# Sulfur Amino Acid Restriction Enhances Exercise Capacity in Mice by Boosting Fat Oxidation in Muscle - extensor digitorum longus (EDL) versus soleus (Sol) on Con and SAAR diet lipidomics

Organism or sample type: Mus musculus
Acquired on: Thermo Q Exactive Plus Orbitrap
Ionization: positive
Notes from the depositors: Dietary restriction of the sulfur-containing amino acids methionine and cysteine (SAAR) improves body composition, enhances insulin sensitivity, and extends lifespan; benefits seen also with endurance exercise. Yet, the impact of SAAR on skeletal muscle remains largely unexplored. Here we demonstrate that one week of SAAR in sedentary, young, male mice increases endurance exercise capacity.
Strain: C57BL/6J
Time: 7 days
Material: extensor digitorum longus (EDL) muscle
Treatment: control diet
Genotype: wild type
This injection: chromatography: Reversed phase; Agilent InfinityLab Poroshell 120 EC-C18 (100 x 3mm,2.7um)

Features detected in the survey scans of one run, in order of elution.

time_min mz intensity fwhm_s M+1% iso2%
14.03 447.346 2.9e5 8 - -
14.05 768.552 6.6e5 10 - -
14.05 623.479 5.8e5 10 65 -
14.05 717.562 3.3e5 10 - -
14.05 384.325 2.7e5 14 - -
14.07 809.320 7.6e5 10 47 -
14.07 881.638 6.9e5 11 53 20
14.07 512.431 6.7e5 10 38 -
14.07 694.459 6.4e5 10 50 -
14.07 744.553 5.5e5 8 60 -
14.07 925.701 4.0e5 11 - -
14.07 763.853 3.3e5 11 - -
14.07 851.626 2.9e5 8 - -
14.10 623.503 2.1e6 11 38 10
14.10 786.504 2.1e6 12 47 -
14.10 882.600 1.8e6 10 51 17
14.10 713.655 1.7e6 11 39 14
14.10 642.317 6.3e5 10 35 -
14.10 677.432 5.9e5 11 44 -
14.10 753.587 5.8e5 12 50 -
14.10 397.367 4.4e5 10 30 15
14.10 765.199 4.2e5 8 54 -
14.10 750.601 3.3e5 10 - -
14.10 779.541 3.2e5 8 - -
14.10 659.344 3.1e5 10 - -
14.10 696.649 2.8e5 10 - -
14.10 446.363 2.8e5 6 - -
14.10 732.239 2.8e5 8 51 -
14.10 866.638 2.6e5 12 83 -
14.14 718.575 7.8e5 14 54 -
14.14 807.843 2.9e5 28 81 -
14.14 785.287 2.7e5 19 50 -
14.17 722.513 6.5e5 10 57 -
14.17 818.569 4.3e5 12 61 -
14.17 458.102 4.3e5 8 - -
14.17 939.823 3.6e5 7 65 -
14.19 864.553 1.4e6 10 47 16
14.19 733.931 6.9e5 8 42 -
14.19 746.511 5.7e5 11 46 -
14.19 783.888 3.7e5 8 - -
14.19 851.685 3.0e5 8 - -
14.21 733.942 5.7e5 10 51 -
14.24 735.204 5.8e5 11 49 -
14.24 794.567 3.9e5 12 69 -
14.26 793.582 2.2e6 6 - -
14.26 858.600 1.9e6 11 54 -
14.26 812.519 1.8e6 10 46 -
14.26 649.519 1.0e6 10 44 -
14.26 657.593 5.6e5 24 - -
14.26 907.653 5.0e5 8 69 -
14.26 622.541 2.8e5 6 - -
14.26 791.251 2.7e5 8 60 -
14.28 812.555 8.7e5 10 61 -
14.28 674.511 6.7e5 11 61 -
14.28 631.447 5.3e5 7 42 -
14.28 800.724 3.1e5 8 71 -
14.28 649.489 2.7e5 11 - -
14.30 429.372 1.4e6 25 35 -
14.30 788.520 3.4e5 14 68 -
14.30 625.520 2.6e5 7 - -
14.33 757.623 6.1e5 14 69 -
14.35 761.250 1.3e6 11 49 -
14.37 833.675 3.2e5 12 - -
14.40 759.916 1.8e6 11 48 14
14.40 877.700 8.1e5 14 51 -
14.40 586.438 5.6e5 12 50 -
14.40 760.823 3.8e5 10 41 -
14.42 733.623 2.1e6 12 41 13
14.42 744.592 1.7e6 12 50 13
14.42 761.267 1.2e6 10 46 16
14.42 771.573 8.4e5 10 93 -
14.42 760.345 3.5e5 8 47 -
14.44 692.522 1.4e6 8 46 -
14.44 798.541 7.6e5 12 49 -
14.44 846.600 6.6e5 14 64 -
14.44 760.805 4.0e5 8 - -
14.44 847.689 3.2e5 15 51 -
14.44 730.575 2.5e5 7 - -
14.47 728.604 1.7e6 10 40 12
14.47 818.638 5.6e5 14 48 -
14.47 795.598 3.7e5 11 - -
14.47 650.645 3.4e5 17 - -
14.49 816.553 2.5e6 12 58 14
14.49 768.589 2.5e6 17 52 -
14.49 561.560 3.6e5 12 - -
14.51 536.467 2.1e6 10 37 4
14.51 783.636 8.1e5 10 - -
14.51 552.405 8.0e5 8 35 -
14.51 814.571 5.5e5 11 51 -
14.51 444.420 3.5e5 10 - -
14.51 651.648 2.7e5 10 - -
14.54 563.576 1.6e6 8 48 -
14.54 607.508 9.9e5 10 45 -
14.54 865.642 9.2e5 10 49 16
14.54 713.655 8.9e5 12 - -
14.54 607.391 7.2e5 12 42 -
14.54 730.539 6.5e5 12 39 -
14.54 266.284 5.5e5 8 - -
14.54 749.177 4.7e5 10 48 -
14.54 508.282 3.6e5 10 19 -
14.54 775.710 3.1e5 12 - -
14.54 733.557 3.1e5 14 - -
14.54 413.377 3.0e5 10 - -
14.56 440.350 2.1e6 7 22 -
14.56 641.303 1.7e6 10 38 -
14.56 804.590 1.4e6 15 64 -
14.56 517.473 1.3e6 8 32 -
14.56 396.383 1.1e6 8 28 -
14.56 754.538 1.1e6 10 60 -
14.56 683.608 9.0e5 14 50 -
14.56 385.273 7.2e5 10 36 -
14.56 714.659 6.7e5 11 - -
14.56 667.613 6.0e5 10 59 -
14.56 746.571 6.0e5 11 32 -
14.56 364.261 5.6e5 12 19 -
14.56 491.457 5.6e5 10 29 -
14.56 821.616 5.2e5 10 - -
14.56 404.315 4.8e5 8 - -
14.56 505.472 4.7e5 7 - -
14.56 552.572 3.6e5 7 - -
14.56 699.603 3.6e5 14 66 -
14.56 427.393 3.5e5 8 - -
14.56 425.377 3.5e5 8 - -
14.56 777.619 3.3e5 8 - -
14.56 458.363 3.2e5 10 25 -
14.56 279.159 3.1e5 14 - -
14.56 258.279 3.1e5 12 - -
14.56 490.389 3.1e5 10 - -
14.56 759.412 2.8e5 7 - -
14.58 531.408 2.0e6 11 34 -
14.58 860.616 1.7e6 8 53 -
14.58 657.593 1.5e6 12 43 9
14.58 698.264 1.3e6 8 25 -
14.58 358.201 9.3e5 10 22 -
14.58 723.601 8.5e5 10 50 -
14.58 788.723 8.1e5 10 56 -
14.58 770.607 7.5e5 11 55 28
14.58 413.266 6.1e5 7 27 -
14.58 772.728 5.6e5 8 59 -
14.58 702.650 5.3e5 14 55 -
14.58 747.876 4.7e5 10 46 -
14.58 707.606 4.5e5 8 45 -
14.58 800.724 4.5e5 14 80 -
14.58 463.425 4.3e5 8 - -
14.58 729.651 4.0e5 11 - -
14.58 802.739 3.9e5 10 64 -
14.58 746.511 3.6e5 7 - -
14.58 423.361 3.5e5 11 42 -
14.58 468.477 3.4e5 12 40 -
14.58 566.587 3.4e5 8 - -
14.58 465.466 3.3e5 10 - -
14.58 669.335 3.1e5 7 - -
14.58 613.271 3.1e5 10 - -
14.58 437.435 2.9e5 11 26 -
14.58 667.662 2.8e5 11 - -
14.58 277.179 2.6e5 7 - -
14.58 659.767 2.6e5 7 - -
14.58 784.729 2.6e5 11 53 -
14.60 866.568 1.7e6 11 47 18
14.60 451.451 7.2e5 12 45 -
14.60 717.614 5.2e5 12 49 -
14.60 478.316 5.1e5 14 - -
14.60 758.714 3.9e5 11 71 -
14.60 384.326 3.4e5 14 - -
14.60 436.269 3.2e5 12 - -
14.60 664.457 2.9e5 11 - -
14.60 637.623 2.9e5 7 26 -
14.60 577.519 2.8e5 7 - -
14.60 903.715 2.7e5 15 - -
14.60 265.252 2.7e5 12 - -
14.63 538.519 1.6e6 7 41 -
14.63 804.553 1.2e6 10 59 -
14.63 520.509 1.1e6 7 32 -
14.63 740.521 3.6e5 8 - -
14.63 411.362 3.3e5 7 - -
14.63 986.885 2.9e5 15 - -
14.65 835.374 1.2e6 10 55 -
14.65 872.557 6.7e5 8 48 -
14.67 833.825 1.2e6 7 - -
14.67 892.654 4.6e5 17 78 -
14.67 845.587 3.3e5 6 108 -
14.70 796.525 6.1e5 14 61 -
14.70 780.555 5.2e5 12 60 -
14.70 951.715 4.7e5 10 81 -
14.72 833.835 1.2e6 12 40 14
14.72 814.612 8.8e5 8 - -
14.72 785.900 5.4e5 11 43 -
14.72 927.717 2.7e5 10 - -
14.74 809.864 4.5e5 10 60 -
14.74 787.312 3.9e5 10 50 -
14.74 822.095 2.9e5 11 - -
14.74 633.524 2.8e5 6 - -
14.77 811.344 3.6e5 11 - -
14.81 647.458 6.6e5 10 41 -
14.81 772.526 6.3e5 10 48 -
14.81 764.549 3.6e5 19 - -
14.84 842.568 2.5e6 7 51 14
14.84 752.558 1.6e6 6 53 -
14.84 445.367 1.0e6 11 32 -
14.86 820.584 1.7e6 10 55 -
14.86 465.466 6.6e5 24 36 -
14.86 809.653 5.8e5 19 - -
14.86 556.493 5.8e5 14 38 -
14.86 426.336 4.8e5 10 11 -
14.86 714.543 3.8e5 12 39 -
14.86 652.506 3.2e5 4 - -
14.86 806.605 2.8e5 18 52 -
14.88 495.404 1.3e6 10 24 -
14.88 580.603 4.1e5 14 52 -
14.88 772.586 4.0e5 11 59 -
14.88 792.849 3.7e5 12 32 -
14.88 482.493 2.8e5 25 35 -
14.90 909.669 1.6e6 14 55 16
14.90 546.524 1.2e6 14 - -
14.90 865.642 8.7e5 14 49 14
14.90 794.273 4.2e5 14 32 -
14.90 797.650 3.7e5 10 40 -
14.93 564.535 2.2e6 12 40 8
14.93 694.496 5.8e5 11 63 -
14.93 791.832 4.5e5 11 - -
14.93 680.480 4.1e5 12 64 -
14.93 652.517 3.9e5 8 53 14
14.93 891.658 3.8e5 14 - -
14.93 800.557 3.6e5 12 55 -
14.95 624.417 9.8e5 8 42 -
14.95 879.658 7.5e5 14 50 20
14.95 708.511 4.9e5 8 35 -
14.95 925.656 4.2e5 7 59 -
14.95 639.375 2.9e5 11 44 -
14.95 251.081 2.7e5 7 - -
14.97 439.251 7.9e5 11 - -
14.97 676.528 6.6e5 12 37 -
14.97 547.528 4.1e5 12 - -
14.97 475.378 3.4e5 15 - -
14.97 603.535 3.3e5 12 43 -
15.00 625.576 6.3e5 12 49 -
15.00 627.534 5.6e5 11 36 -
15.00 545.456 5.3e5 8 36 -
15.00 778.576 4.3e5 8 79 -
15.02 793.274 5.6e5 12 - -
15.04 540.462 1.7e6 10 38 8
15.04 584.561 6.5e5 10 38 -
15.04 868.584 5.3e5 11 50 -
15.04 547.399 3.2e5 14 - -
15.07 796.621 1.7e6 10 - -
15.07 732.554 8.0e5 17 50 -
15.07 802.597 7.6e5 10 48 -
15.07 738.544 5.0e5 10 55 -
15.09 630.509 1.2e6 8 39 -
15.09 754.619 7.7e5 10 50 -
15.09 790.537 7.4e5 17 48 -
15.09 636.640 3.8e5 10 38 -
15.09 559.517 3.6e5 8 38 -
15.09 960.750 3.4e5 11 60 -
15.09 822.600 3.3e5 15 58 -
15.09 674.290 2.6e5 11 - -
15.11 582.509 2.3e6 12 38 8
15.11 552.535 1.7e6 8 43 9
15.11 647.459 1.0e6 10 49 -
15.11 534.525 9.2e5 8 48 -
15.11 785.590 5.6e5 14 - -
15.11 791.345 4.8e5 10 33 -
15.11 561.524 4.0e5 8 - -
15.11 282.279 3.9e5 12 - -
15.11 870.597 3.9e5 10 47 -
15.11 732.591 3.4e5 11 45 -
15.11 624.640 2.8e5 11 - -
15.14 770.606 1.6e6 17 43 -
15.14 724.525 9.3e5 10 37 -
15.14 816.552 8.9e5 8 48 -
15.14 479.409 7.3e5 8 32 -
15.14 510.394 6.3e5 8 34 -
15.14 637.624 3.3e5 36 - -
15.14 840.588 2.7e5 8 43 -
15.14 561.452 2.6e5 12 - -
15.16 794.603 1.7e6 8 - -
15.16 764.560 1.4e6 11 51 13
15.16 585.449 5.9e5 8 32 -
15.16 859.601 5.2e5 11 - -
15.16 664.589 3.1e5 11 - -
15.18 650.572 1.3e6 11 45 10
15.18 636.556 1.2e6 10 42 -
15.18 662.572 1.1e6 10 53 -
15.18 764.523 3.8e5 32 - -
15.18 705.563 3.4e5 8 - -
15.18 427.393 2.6e5 18 - -
15.20 659.478 1.3e6 11 46 14
15.20 580.494 9.9e5 11 41 -
15.20 754.565 8.3e5 8 - -
15.20 787.914 4.6e5 12 - -
15.20 826.572 4.0e5 11 44 -
15.23 445.367 7.8e5 12 33 -
15.23 773.626 7.6e5 11 - -
15.23 846.668 5.5e5 12 - -
15.23 686.212 3.5e5 11 - -
15.23 702.236 3.1e5 11 - -
15.23 905.733 3.1e5 12 58 -
15.25 761.654 2.2e6 12 48 13
15.25 720.554 1.6e6 10 43 12
15.25 844.584 6.2e5 10 65 -
15.25 789.325 4.6e5 12 48 -
15.25 787.903 3.2e5 8 74 -
15.25 587.540 2.7e5 14 - -
15.27 797.624 9.0e5 24 - -
15.27 833.651 6.3e5 11 55 -
15.27 495.404 4.3e5 8 - -
15.27 798.645 4.2e5 10 58 -
15.27 755.580 3.3e5 7 - -
15.30 756.635 2.2e6 10 47 15
15.30 828.551 5.3e5 15 54 -
15.30 805.679 4.5e5 11 51 -
15.30 617.431 4.3e5 8 48 -
15.30 536.467 4.1e5 10 - -
15.30 847.673 2.7e5 12 - -
15.32 851.635 7.8e5 12 34 -
15.32 692.692 6.0e5 15 53 -
15.32 632.525 5.5e5 21 43 -
15.32 780.571 4.4e5 10 - -
15.32 510.525 3.0e5 28 - -
15.32 738.624 2.8e5 7 - -
15.34 603.608 5.8e5 10 46 -
15.34 635.540 5.3e5 10 38 -
15.34 860.614 4.2e5 14 - -
15.34 385.273 4.1e5 11 - -
15.34 559.426 3.4e5 11 51 -
15.34 600.462 3.1e5 7 - -
15.34 294.315 3.1e5 15 - -
15.34 311.258 2.8e5 11 - -
15.34 777.254 2.8e5 8 - -
15.34 358.310 2.6e5 8 - -
15.37 831.695 2.1e6 10 50 14
15.37 647.423 1.5e6 10 47 -
15.37 893.674 7.8e5 10 43 -
15.37 405.372 7.2e5 11 31 -
15.37 713.655 7.1e5 43 - -
15.37 447.383 4.6e5 8 31 -
15.37 742.611 4.5e5 10 45 -
15.37 576.535 4.4e5 8 38 -
15.37 849.648 3.6e5 8 - -
15.37 863.663 3.3e5 10 49 -
15.37 766.612 2.7e5 8 - -
15.39 622.650 2.5e6 10 47 12
15.39 531.408 2.5e6 36 32 -
15.39 822.637 1.6e6 10 56 -
15.39 358.201 1.2e6 37 30 -
15.39 646.577 9.9e5 8 41 -
15.39 605.623 9.8e5 10 40 -
15.39 704.628 9.1e5 35 - -
15.39 824.661 8.2e5 10 53 18
15.39 478.316 7.9e5 35 - -
15.39 936.750 7.9e5 12 63 -
15.39 418.259 7.8e5 37 29 -
15.39 620.561 5.7e5 10 44 -
15.39 665.596 5.5e5 33 53 -
15.39 592.530 5.1e5 8 - -
15.39 634.577 4.4e5 11 50 -
15.39 964.910 4.2e5 51 39 -
15.39 703.654 3.3e5 36 - -
15.39 569.454 3.2e5 8 - -
15.39 720.512 3.0e5 10 - -
15.39 688.339 3.0e5 7 - -
15.39 413.266 2.8e5 33 - -
15.39 748.543 2.8e5 7 - -
15.39 466.259 2.7e5 26 - -
15.41 730.541 1.4e6 8 55 -
15.41 826.632 8.6e5 10 53 -
15.41 734.527 5.0e5 10 58 -
15.41 436.269 5.0e5 37 31 -
15.41 797.687 4.2e5 18 - -
15.41 493.498 3.5e5 31 - -
15.41 525.467 3.4e5 12 - -
15.41 718.645 2.7e5 39 - -
15.44 657.593 1.9e6 39 44 13
15.44 802.575 1.7e6 11 51 -
15.44 683.609 1.2e6 39 47 -
15.44 985.882 9.5e5 51 29 -
15.44 717.614 6.9e5 40 - -
15.44 621.629 5.3e5 12 44 -
15.44 729.651 5.2e5 39 - -
15.44 569.396 4.7e5 8 39 -
15.44 714.659 4.4e5 40 31 -
15.44 668.617 4.1e5 50 - -
15.44 594.619 3.2e5 14 - -
15.44 804.746 2.8e5 17 - -
15.46 458.363 1.4e6 10 33 -
15.46 706.540 8.0e5 11 45 -
15.46 702.649 6.4e5 35 - -
15.46 790.730 5.7e5 17 - -
15.46 279.159 3.8e5 33 - -
15.46 679.449 3.6e5 10 - -
15.46 658.293 3.4e5 8 - -
15.46 786.643 3.0e5 7 - -
15.46 700.607 2.7e5 37 - -
15.48 565.437 2.4e6 10 32 -
15.48 285.242 1.3e6 11 20 -
15.48 808.585 1.1e6 24 - -
15.48 624.604 1.0e6 8 35 -
15.48 563.228 6.2e5 11 29 -
15.48 640.588 5.5e5 10 - -
15.48 464.374 5.4e5 15 - -
